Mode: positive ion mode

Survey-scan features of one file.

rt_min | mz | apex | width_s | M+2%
7.36 | 121.957 | 1.1e1 | 8 | -
7.38 | 102.503 | 1.8e1 | 13 | -
7.38 | 302.862 | 1.5e1 | 10 | -
7.38 | 106.908 | 7.1e0 | 9 | -
7.40 | 262.872 | 9.4e0 | 8 | -
7.41 | 128.951 | 3.0e1 | 40 | -
7.41 | 243.883 | 2.5e1 | 12 | -
7.41 | 298.088 | 1.1e1 | 13 | -
7.43 | 103.963 | 1.3e1 | 20 | -
7.43 | 161.965 | 8.1e0 | 16 | -
7.45 | 241.883 | 1.6e1 | 9 | -
7.45 | 102.950 | 7.7e0 | 10 | -
7.47 | 189.928 | 2.1e1 | 34 | -
7.47 | 124.962 | 1.5e1 | 15 | -
7.47 | 244.882 | 9.1e0 | 8 | -
7.47 | 109.514 | 6.1e0 | 16 | -
7.48 | 159.963 | 1.6e1 | 15 | -
7.48 | 109.970 | 1.5e1 | 8 | -
7.48 | 262.969 | 1.2e1 | 12 | -
7.48 | 300.861 | 1.1e1 | 9 | -
7.50 | 473.138 | 1.7e1 | 8 | -
7.52 | 111.970 | 1.2e1 | 23 | -
7.53 | 108.962 | 3.1e1 | 102 | -
7.53 | 102.091 | 1.0e1 | 7 | -
7.53 | 482.825 | 7.1e0 | 9 | -
7.55 | 112.958 | 2.5e1 | 22 | -
7.55 | 100.959 | 2.5e1 | 23 | -
7.55 | 183.923 | 2.0e1 | 20 | -
7.55 | 149.932 | 1.7e1 | 6 | -
7.57 | 262.882 | 1.1e1 | 5 | -
7.60 | 178.991 | 2.5e1 | 41 | -
7.60 | 111.519 | 2.2e1 | 4 | -
7.60 | 153.959 | 2.0e1 | 15 | -
7.60 | 126.968 | 1.9e1 | 19 | -
7.60 | 142.963 | 1.8e1 | 13 | -
7.60 | 245.885 | 1.6e1 | 6 | -
7.60 | 128.029 | 1.0e1 | 14 | -
7.62 | 278.892 | 7.4e0 | 9 | -
7.62 | 100.086 | 6.1e0 | 5 | -
7.64 | 101.100 | 1.1e1 | 8 | -
